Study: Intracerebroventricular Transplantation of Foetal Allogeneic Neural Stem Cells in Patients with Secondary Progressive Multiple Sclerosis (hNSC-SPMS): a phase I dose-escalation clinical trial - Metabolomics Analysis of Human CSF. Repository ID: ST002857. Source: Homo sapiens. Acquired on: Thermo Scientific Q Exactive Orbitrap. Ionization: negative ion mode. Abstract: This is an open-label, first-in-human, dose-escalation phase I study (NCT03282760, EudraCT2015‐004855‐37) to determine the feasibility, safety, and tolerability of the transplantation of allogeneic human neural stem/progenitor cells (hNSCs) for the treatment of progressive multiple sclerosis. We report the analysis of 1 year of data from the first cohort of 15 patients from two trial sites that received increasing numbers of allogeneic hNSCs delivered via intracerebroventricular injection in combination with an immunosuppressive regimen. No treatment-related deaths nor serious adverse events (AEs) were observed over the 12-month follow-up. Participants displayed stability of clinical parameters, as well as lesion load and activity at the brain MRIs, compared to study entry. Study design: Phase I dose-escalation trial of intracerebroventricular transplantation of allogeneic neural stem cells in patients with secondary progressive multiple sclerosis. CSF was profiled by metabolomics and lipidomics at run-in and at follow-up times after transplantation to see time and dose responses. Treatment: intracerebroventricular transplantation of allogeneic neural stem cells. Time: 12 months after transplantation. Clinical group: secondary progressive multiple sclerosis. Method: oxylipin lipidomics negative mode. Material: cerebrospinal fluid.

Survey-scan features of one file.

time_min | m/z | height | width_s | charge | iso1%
3.00 | 304.040 | 4.1e4 | 5 | - | -
3.02 | 304.965 | 2.6e4 | 2 | - | -
3.02 | 377.004 | 2.5e4 | 3 | - | -
3.02 | 221.082 | 1.9e5 | 5 | 1 | 12
3.02 | 613.360 | 5.5e4 | 3 | 1 | 41
3.02 | 347.011 | 5.3e4 | 3 | - | -
3.02 | 116.920 | 4.4e4 | 77 | - | -
3.02 | 209.067 | 4.0e4 | 77 | - | -
3.02 | 289.070 | 3.3e4 | 4 | - | -
3.03 | 302.005 | 8.1e4 | 3 | - | -
3.03 | 303.003 | 6.5e4 | 2 | - | -
3.03 | 282.995 | 5.7e4 | 3 | - | -
3.03 | 164.895 | 3.9e4 | 148 | - | -
3.05 | 299.187 | 3.4e4 | 7 | - | -
3.05 | 211.133 | 2.7e4 | 29 | - | -
3.05 | 223.376 | 2.2e4 | 9 | - | -
3.06 | 118.926 | 4.8e4 | 2 | - | -
3.07 | 251.127 | 2.7e4 | 5 | - | -
3.07 | 194.049 | 2.2e4 | 72 | - | -
3.08 | 375.025 | 2.3e5 | 4 | 1 | 25
3.09 | 229.144 | 1.3e5 | 7 | - | -
3.09 | 357.014 | 1.0e5 | 4 | 1 | 25
3.09 | 567.318 | 2.3e4 | 2 | - | -
3.10 | 204.940 | 2.2e4 | 63 | - | -
3.11 | 315.058 | 2.3e5 | 2 | - | -
3.11 | 403.946 | 9.8e4 | 3 | 1 | 33
3.11 | 351.035 | 9.3e4 | 3 | 1 | 24
3.11 | 291.016 | 7.9e4 | 3 | - | -
3.11 | 413.975 | 5.8e4 | 2 | - | -
3.11 | 300.043 | 5.5e4 | 2 | - | -
3.11 | 316.057 | 4.6e4 | 2 | - | -
3.11 | 439.153 | 4.0e4 | 7 | - | -
3.11 | 385.021 | 3.8e4 | 2 | - | -
3.11 | 289.106 | 3.4e4 | 7 | - | -
3.11 | 317.055 | 3.3e4 | 2 | - | -
3.11 | 359.022 | 2.8e4 | 2 | - | -
3.11 | 365.035 | 2.2e4 | 2 | - | -
3.11 | 173.118 | 9.1e4 | 31 | - | -
3.11 | 511.291 | 8.3e4 | 2 | 1 | 32
3.11 | 195.102 | 4.9e4 | 3 | - | -
3.11 | 261.075 | 2.3e4 | 2 | - | -
3.12 | 239.092 | 1.7e5 | 3 | 1 | 13
3.12 | 118.926 | 5.6e4 | 9 | - | -
3.13 | 249.113 | 5.8e4 | 6 | - | -
3.13 | 127.039 | 2.6e4 | 5 | - | -
3.13 | 624.339 | 5.0e4 | 3 | 1 | 32
3.15 | 115.919 | 3.1e5 | 89 | - | -
3.16 | 221.118 | 1.3e5 | 7 | 1 | 11
3.18 | 259.119 | 2.1e4 | 14 | - | -
3.18 | 471.243 | 2.6e4 | 3 | - | -
3.18 | 127.039 | 2.2e4 | 3 | - | -
3.20 | 256.236 | 2.2e4 | 84 | - | -
3.20 | 195.138 | 2.3e4 | 3 | - | -
3.21 | 315.181 | 8.2e4 | 4 | 1 | 18
3.22 | 215.165 | 5.5e4 | 13 | - | -
3.22 | 209.154 | 1.4e5 | 4 | 1 | 14
3.22 | 253.145 | 7.9e4 | 4 | 1 | 19
3.22 | 321.132 | 2.5e4 | 3 | - | -
3.24 | 271.192 | 2.3e4 | 11 | - | -
3.25 | 158.892 | 4.0e4 | 148 | - | -
3.26 | 193.086 | 1.3e5 | 3 | - | -
3.26 | 300.026 | 6.9e4 | 6 | - | -
3.26 | 369.174 | 4.9e4 | 3 | - | -
3.27 | 301.023 | 5.6e4 | 5 | - | -
3.27 | 118.926 | 5.1e4 | 6 | - | -
3.27 | 446.291 | 3.0e4 | 2 | - | -
3.27 | 419.051 | 2.1e4 | 61 | - | -
3.28 | 316.057 | 2.0e5 | 2 | - | -
3.28 | 403.946 | 1.8e5 | 3 | 1 | 22
3.28 | 413.975 | 1.2e5 | 2 | 1 | 24
3.28 | 371.975 | 7.4e4 | 2 | - | -
3.28 | 292.015 | 6.7e4 | 2 | - | -
3.28 | 684.036 | 6.4e4 | 2 | - | -
3.28 | 255.055 | 5.6e4 | 2 | - | -
3.28 | 372.973 | 5.3e4 | 2 | - | -
3.28 | 293.013 | 5.0e4 | 2 | - | -
3.28 | 399.010 | 4.4e4 | 2 | - | -
3.28 | 145.930 | 4.3e4 | 4 | - | -
3.28 | 427.033 | 3.6e4 | 5 | - | -
3.28 | 135.047 | 3.4e4 | 59 | - | -
3.28 | 280.988 | 2.7e4 | 3 | - | -
3.28 | 359.084 | 2.6e4 | 9 | - | -
3.28 | 226.028 | 2.1e4 | 4 | - | -
3.28 | 300.043 | 2.6e5 | 2 | 1 | 14
3.28 | 385.024 | 2.5e5 | 2 | 1 | 24
3.28 | 287.045 | 1.6e5 | 2 | - | -
3.28 | 357.016 | 1.5e5 | 2 | - | -
3.28 | 686.012 | 1.4e5 | 2 | 1 | 59
3.28 | 272.993 | 1.4e5 | 2 | - | -
3.28 | 434.991 | 1.2e5 | 1 | - | -
3.28 | 301.006 | 1.1e5 | 3 | - | -
3.28 | 527.021 | 9.8e4 | 2 | - | -
3.28 | 301.040 | 9.7e4 | 2 | - | -
3.28 | 454.981 | 9.7e4 | 2 | - | -
3.28 | 419.960 | 9.4e4 | 2 | - | -
3.28 | 227.986 | 9.4e4 | 2 | - | -
3.28 | 418.962 | 9.1e4 | 2 | - | -
3.28 | 370.977 | 8.6e4 | 2 | - | -
3.28 | 154.946 | 7.8e4 | 3 | - | -
3.28 | 228.983 | 7.2e4 | 2 | - | -
